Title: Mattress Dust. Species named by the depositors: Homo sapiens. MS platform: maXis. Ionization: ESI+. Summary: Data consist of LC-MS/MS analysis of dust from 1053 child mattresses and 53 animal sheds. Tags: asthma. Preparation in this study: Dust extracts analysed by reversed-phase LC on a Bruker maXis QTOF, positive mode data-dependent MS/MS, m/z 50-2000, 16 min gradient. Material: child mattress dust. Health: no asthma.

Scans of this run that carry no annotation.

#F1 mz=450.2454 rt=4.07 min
(233.0630 | 0.06); (450.2421 | 1.00)

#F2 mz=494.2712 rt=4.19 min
(133.0835 | 0.06); (144.0745 | 0.05); (491.7654 | 0.05); (492.2442 | 0.08); (494.2690 | 1.00)

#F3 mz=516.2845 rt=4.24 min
(513.2728 | 0.06); (513.7743 | 0.05); (516.2833 | 1.00)

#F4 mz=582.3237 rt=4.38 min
(581.3473 | 0.06); (582.3234 | 1.00)

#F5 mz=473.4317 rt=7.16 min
(351.1279 | 0.45); (369.1372 | 0.45); (387.1490 | 0.45); (388.1491 | 0.12); (405.1626 | 1.00); (406.1659 | 0.17); (407.1586 | 0.08); (423.1711 | 0.51); (424.1727 | 0.14); (428.1801 | 0.12)

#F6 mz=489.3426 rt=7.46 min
(331.2224 | 0.04); (365.1455 | 0.05); (401.1660 | 0.13); (419.1754 | 0.07); (420.1861 | 0.04); (437.1960 | 0.07); (489.3391 | 1.00)

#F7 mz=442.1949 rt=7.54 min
(142.9385 | 1.00); (175.0601 | 0.34); (331.2151 | 0.33); (363.2466 | 0.55); (370.1948 | 0.44); (379.7098 | 0.27); (419.1736 | 0.54); (437.1764 | 0.32)

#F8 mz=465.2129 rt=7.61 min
(365.1440 | 0.14); (383.1555 | 0.10); (385.2934 | 1.00); (386.2961 | 0.23); (387.2900 | 0.09); (401.1649 | 0.15); (402.1695 | 0.06); (419.1766 | 0.42); (420.1818 | 0.07); (437.1872 | 0.23)

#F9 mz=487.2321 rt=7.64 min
(142.9397 | 0.07); (365.1445 | 0.28); (366.1484 | 0.08); (383.1554 | 0.28); (384.1535 | 0.08); (401.1659 | 0.49); (419.1777 | 1.00); (420.1798 | 0.11); (437.1878 | 0.29); (487.2319 | 0.49)

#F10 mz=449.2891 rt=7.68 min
(337.1698 | 0.08); (365.1459 | 0.14); (366.1447 | 0.06); (383.1598 | 0.08); (401.1686 | 0.17); (402.1720 | 0.05); (419.1792 | 0.13); (420.1821 | 0.07); (437.1899 | 0.07); (449.2885 | 1.00)

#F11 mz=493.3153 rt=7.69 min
(365.1501 | 0.06); (381.1739 | 0.04); (383.1562 | 0.08); (401.1678 | 0.10); (402.1760 | 0.04); (403.1630 | 0.04); (419.1802 | 0.11); (437.1874 | 0.04); (493.3152 | 1.00)

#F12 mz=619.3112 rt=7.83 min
(499.3622 | 0.08); (500.3634 | 0.02); (539.3549 | 0.03); (617.3411 | 0.02); (619.3112 | 1.00)

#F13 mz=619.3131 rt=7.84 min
(277.2133 | 0.01); (309.1300 | 0.02); (499.3601 | 0.09); (619.3090 | 1.00)

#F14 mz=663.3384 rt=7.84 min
(177.1108 | 0.03); (543.3843 | 0.06); (663.3346 | 1.00)

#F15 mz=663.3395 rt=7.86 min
(543.3836 | 0.05); (661.3892 | 0.03); (663.3345 | 1.00)

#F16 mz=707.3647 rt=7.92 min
(587.4171 | 0.06); (707.3622 | 1.00)

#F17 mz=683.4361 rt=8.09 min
(683.4333 | 1.00)

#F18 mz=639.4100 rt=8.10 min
(553.2949 | 0.03); (639.4085 | 1.00)

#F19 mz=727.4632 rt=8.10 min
(727.4594 | 1.00); (727.5698 | 0.05)

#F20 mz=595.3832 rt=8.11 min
(595.3807 | 1.00)

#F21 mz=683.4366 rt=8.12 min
(683.3197 | 0.02); (683.4341 | 1.00)

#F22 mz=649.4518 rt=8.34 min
(649.4497 | 1.00)

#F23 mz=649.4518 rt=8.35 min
(649.4485 | 1.00)

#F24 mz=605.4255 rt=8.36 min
(605.4247 | 1.00)

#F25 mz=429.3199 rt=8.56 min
(142.9369 | 0.08); (324.3235 | 0.10); (325.3311 | 0.05); (427.2103 | 0.28); (429.3182 | 1.00)

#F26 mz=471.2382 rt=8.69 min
(142.9380 | 0.24); (293.1785 | 0.12); (311.1927 | 0.09); (391.2740 | 0.05); (471.2368 | 1.00)

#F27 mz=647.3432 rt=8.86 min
(527.3881 | 0.07); (528.3948 | 0.02); (567.3735 | 0.02); (647.3419 | 1.00)

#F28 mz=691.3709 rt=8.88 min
(691.3672 | 1.00)

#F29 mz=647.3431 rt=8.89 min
(528.3879 | 0.05); (647.3421 | 1.00)

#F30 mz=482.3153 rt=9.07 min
(136.9194 | 0.05); (463.3362 | 0.09); (482.3147 | 1.00)

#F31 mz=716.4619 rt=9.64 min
(133.0874 | 0.07); (716.4622 | 1.00)

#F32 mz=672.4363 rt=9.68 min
(672.4327 | 1.00)

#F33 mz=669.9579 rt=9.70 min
(133.0867 | 0.63); (144.0774 | 0.74); (177.1103 | 1.00); (188.1076 | 0.97)

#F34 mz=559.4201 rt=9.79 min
(557.3578 | 0.03); (559.4185 | 1.00)

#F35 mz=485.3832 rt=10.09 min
(482.3718 | 0.06); (483.3843 | 0.15); (485.3822 | 1.00)

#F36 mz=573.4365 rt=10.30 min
(571.3744 | 0.02); (573.4332 | 1.00)

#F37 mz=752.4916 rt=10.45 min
(133.0853 | 0.03); (144.0771 | 0.05); (166.0903 | 0.04); (177.1118 | 0.07); (188.1022 | 0.05); (210.1181 | 0.03); (333.1832 | 0.05); (421.2361 | 0.03); (752.4901 | 1.00)

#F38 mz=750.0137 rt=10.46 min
(133.0852 | 0.69); (144.0736 | 0.82); (166.0891 | 0.57); (177.1115 | 0.95); (178.1128 | 0.39); (188.1031 | 1.00); (210.1185 | 0.69); (221.1367 | 0.45); (254.1370 | 0.40); (377.2101 | 0.39)

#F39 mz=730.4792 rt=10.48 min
(133.0823 | 0.03); (144.0741 | 0.05); (166.0876 | 0.03); (177.1133 | 0.04); (421.2360 | 0.03); (730.4729 | 1.00)

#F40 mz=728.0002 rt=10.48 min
(133.0857 | 0.95); (144.0755 | 0.46); (166.0901 | 0.96); (177.1089 | 1.00); (188.1016 | 0.40); (210.1211 | 0.37); (333.1870 | 0.54); (377.2120 | 0.40)

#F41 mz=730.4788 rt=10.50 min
(133.0856 | 0.09); (166.0886 | 0.06); (177.1132 | 0.04); (188.1069 | 0.07); (421.2359 | 0.03); (730.4771 | 1.00)

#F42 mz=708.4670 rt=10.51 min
(133.0867 | 0.06); (144.0772 | 0.06); (166.0905 | 0.05); (177.1120 | 0.04); (333.1908 | 0.04); (377.2109 | 0.03); (419.2250 | 0.02); (421.2405 | 0.03); (705.9716 | 0.02); (708.4619 | 1.00)

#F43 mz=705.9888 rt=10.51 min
(133.0858 | 0.47); (144.0780 | 0.41); (166.0885 | 0.78); (177.1132 | 1.00); (188.1014 | 0.44); (221.1365 | 0.46); (254.1443 | 0.32); (309.1935 | 0.38); (377.2158 | 0.46); (421.2456 | 0.37)

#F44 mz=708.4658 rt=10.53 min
(133.0848 | 0.03); (144.0768 | 0.03); (166.0874 | 0.03); (177.1105 | 0.03); (333.1929 | 0.02); (421.2411 | 0.02); (708.4639 | 1.00)

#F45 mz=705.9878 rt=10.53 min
(133.0878 | 1.00); (134.0871 | 0.29); (144.0755 | 0.28); (166.0910 | 0.59); (177.1128 | 0.86); (188.1040 | 0.43); (377.2148 | 0.34); (457.3148 | 0.20); (701.3974 | 0.37)

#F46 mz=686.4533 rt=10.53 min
(117.0905 | 0.04); (133.0862 | 0.06); (144.0778 | 0.09); (166.0873 | 0.03); (177.1089 | 0.08); (188.1025 | 0.04); (221.1364 | 0.04); (377.2175 | 0.05); (421.2430 | 0.05); (686.4515 | 1.00)

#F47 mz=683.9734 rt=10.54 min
(117.0911 | 0.51); (133.0862 | 0.99); (144.0758 | 1.00); (166.0901 | 0.81); (177.1117 | 0.80); (210.1167 | 0.40); (333.1872 | 0.39); (377.2201 | 0.39); (421.2443 | 0.54); (557.4102 | 0.44)

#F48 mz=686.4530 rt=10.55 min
(133.0850 | 0.05); (144.0786 | 0.06); (166.0867 | 0.04); (177.1133 | 0.02); (188.1052 | 0.02); (333.1865 | 0.03); (377.2203 | 0.02); (419.2254 | 0.02); (421.2387 | 0.03); (686.4508 | 1.00)

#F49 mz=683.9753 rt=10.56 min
(133.0851 | 0.81); (144.0763 | 0.85); (166.0896 | 0.52); (177.1123 | 1.00); (188.1017 | 0.77); (221.1366 | 0.43); (254.1387 | 0.35); (333.1885 | 0.25); (377.2148 | 0.35); (419.2274 | 0.33)

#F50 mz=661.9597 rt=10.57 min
(133.0860 | 1.00); (144.0773 | 0.63); (166.0897 | 0.60); (177.1139 | 0.79); (221.1403 | 0.39); (333.1886 | 0.37); (377.2146 | 0.22); (421.2358 | 0.29); (557.4207 | 0.22); (657.3535 | 0.24)

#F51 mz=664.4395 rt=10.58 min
(133.0852 | 0.06); (144.0759 | 0.05); (166.0887 | 0.03); (177.1109 | 0.03); (221.1404 | 0.02); (276.1508 | 0.02); (333.1935 | 0.03); (377.2129 | 0.04); (421.2443 | 0.02); (664.4371 | 1.00)

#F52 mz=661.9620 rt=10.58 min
(133.0857 | 0.73); (144.0768 | 0.57); (166.0892 | 0.57); (177.1116 | 1.00); (188.1014 | 0.32); (221.1392 | 0.37); (333.1863 | 0.39); (341.3428 | 0.26); (377.2159 | 0.42); (421.2402 | 0.37)

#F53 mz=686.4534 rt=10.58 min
(144.0743 | 0.07); (221.1385 | 0.05); (657.3633 | 0.07); (686.4493 | 1.00)

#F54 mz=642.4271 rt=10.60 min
(133.0858 | 0.03); (144.0762 | 0.04); (166.0900 | 0.03); (177.1108 | 0.06); (188.1024 | 0.03); (221.1449 | 0.02); (377.2196 | 0.02); (391.1867 | 0.02); (613.3566 | 0.02); (642.4251 | 1.00)

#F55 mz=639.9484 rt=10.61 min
(133.0859 | 0.94); (144.0777 | 0.40); (166.0880 | 0.32); (177.1138 | 1.00); (221.1375 | 0.23); (283.2642 | 0.26); (333.1922 | 0.23); (377.2107 | 0.30); (421.2472 | 0.27); (465.2691 | 0.19)

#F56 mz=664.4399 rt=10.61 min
(133.0898 | 0.05); (144.0759 | 0.04); (166.0907 | 0.05); (177.1131 | 0.03); (377.2141 | 0.04); (419.2222 | 0.03); (664.4382 | 1.00)

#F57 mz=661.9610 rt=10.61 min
(133.0864 | 1.00); (144.0771 | 0.46); (166.0883 | 0.92); (177.1134 | 0.59); (188.0983 | 0.57); (210.1134 | 0.38); (221.1408 | 0.41); (657.3544 | 0.41); (659.4680 | 0.57)

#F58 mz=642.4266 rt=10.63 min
(133.0858 | 0.04); (144.0750 | 0.05); (166.0874 | 0.04); (177.1094 | 0.04); (188.1012 | 0.02); (289.1622 | 0.02); (333.1959 | 0.02); (377.2177 | 0.03); (421.2433 | 0.03); (642.4255 | 1.00)

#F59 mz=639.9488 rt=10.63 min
(133.0854 | 1.00); (144.0772 | 0.90); (166.0892 | 0.45); (177.1122 | 0.82); (188.1013 | 0.59); (309.2773 | 0.42); (333.1885 | 0.40); (377.2151 | 0.49); (499.3628 | 0.42); (507.2827 | 0.47)

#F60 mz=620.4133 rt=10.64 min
(116.0185 | 0.02); (133.0852 | 0.03); (144.0761 | 0.04); (166.0892 | 0.03); (177.1106 | 0.02); (188.1001 | 0.02); (333.1866 | 0.02); (413.2940 | 0.02); (421.2441 | 0.02); (620.4120 | 1.00)

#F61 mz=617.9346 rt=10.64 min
(133.0846 | 0.98); (144.0780 | 0.70); (166.0891 | 0.89); (177.1101 | 1.00); (188.1019 | 0.48); (333.1903 | 0.29); (377.2130 | 0.65); (421.2414 | 0.29); (613.3427 | 0.41); (615.4434 | 0.65)

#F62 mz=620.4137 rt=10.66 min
(133.0853 | 0.04); (144.0778 | 0.04); (166.0880 | 0.06); (177.1110 | 0.02); (188.0994 | 0.02); (210.1147 | 0.01); (333.1899 | 0.02); (377.2079 | 0.02); (421.2417 | 0.02); (620.4099 | 1.00)

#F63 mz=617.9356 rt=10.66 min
(133.0853 | 1.00); (144.0765 | 0.58); (166.0883 | 0.43); (177.1106 | 0.59); (221.1350 | 0.38); (333.1847 | 0.24); (377.2133 | 0.28); (421.2422 | 0.23); (613.3367 | 0.26); (615.4454 | 0.37)

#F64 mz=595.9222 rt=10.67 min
(133.0859 | 0.67); (144.0758 | 1.00); (166.0885 | 0.87); (177.1126 | 0.86); (188.1015 | 0.30); (221.1385 | 0.29); (377.2161 | 0.39); (419.2263 | 0.35); (421.2405 | 0.43); (487.3278 | 0.31)

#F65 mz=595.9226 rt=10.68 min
(133.0868 | 1.00); (144.0763 | 0.91); (166.0898 | 0.70); (177.1098 | 0.94); (178.1132 | 0.37); (188.1028 | 0.58); (210.1190 | 0.30); (221.1379 | 0.43); (377.2156 | 0.26); (469.3560 | 0.25)

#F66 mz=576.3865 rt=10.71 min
(133.0860 | 0.05); (144.0765 | 0.03); (166.0884 | 0.04); (177.1113 | 0.04); (188.0981 | 0.02); (210.1107 | 0.02); (333.1854 | 0.02); (377.2130 | 0.02); (569.3162 | 0.03); (576.3846 | 1.00)

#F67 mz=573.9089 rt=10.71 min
(133.0856 | 0.85); (144.0759 | 0.48); (166.0869 | 0.52); (177.1118 | 1.00); (210.1174 | 0.31); (221.1357 | 0.59); (333.1883 | 0.22); (377.2119 | 0.33); (421.2426 | 0.26); (444.2930 | 0.21)

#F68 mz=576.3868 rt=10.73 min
(133.0867 | 0.09); (144.0755 | 0.06); (166.0886 | 0.07); (177.1084 | 0.08); (188.1044 | 0.06); (333.1861 | 0.06); (377.2105 | 0.08); (421.2418 | 0.05); (576.3853 | 1.00)

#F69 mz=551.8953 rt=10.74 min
(124.0807 | 0.28); (133.0851 | 1.00); (135.0954 | 0.25); (144.0748 | 0.66); (166.0881 | 0.73); (177.1128 | 0.46); (333.1887 | 0.31); (377.2137 | 0.45); (421.2323 | 0.31)

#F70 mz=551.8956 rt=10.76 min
(133.0844 | 1.00); (144.0761 | 0.49); (177.1119 | 0.87); (221.1425 | 0.31); (333.1825 | 0.69); (525.2744 | 0.38)

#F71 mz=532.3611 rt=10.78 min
(133.0849 | 0.05); (144.0764 | 0.06); (166.0912 | 0.06); (177.1112 | 0.07); (188.1003 | 0.03); (333.1894 | 0.03); (421.2411 | 0.03); (481.2661 | 0.03); (525.2883 | 0.04); (532.3578 | 1.00)

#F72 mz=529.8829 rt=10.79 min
(133.0862 | 1.00); (144.0746 | 0.57); (177.1123 | 0.73); (221.1382 | 0.41); (377.2215 | 0.37); (415.2673 | 0.29); (421.2378 | 0.30); (481.2587 | 0.28); (525.2814 | 0.38); (526.2927 | 0.29)

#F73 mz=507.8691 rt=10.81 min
(133.0853 | 0.84); (144.0753 | 0.84); (166.0900 | 0.67); (177.1114 | 1.00); (377.2181 | 0.65); (481.2669 | 0.84)

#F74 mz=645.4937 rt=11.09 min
(643.4720 | 0.01); (645.4921 | 1.00)

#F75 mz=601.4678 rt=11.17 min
(599.4434 | 0.05); (601.4642 | 1.00)

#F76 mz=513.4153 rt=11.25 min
(511.4025 | 0.02); (513.4135 | 1.00)

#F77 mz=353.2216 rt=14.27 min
(124.0879 | 0.16); (148.0860 | 0.55); (149.0896 | 0.04); (189.1128 | 0.07); (230.1395 | 1.00); (231.1420 | 0.05); (232.1435 | 0.05); (254.1374 | 0.04); (271.1676 | 0.09)
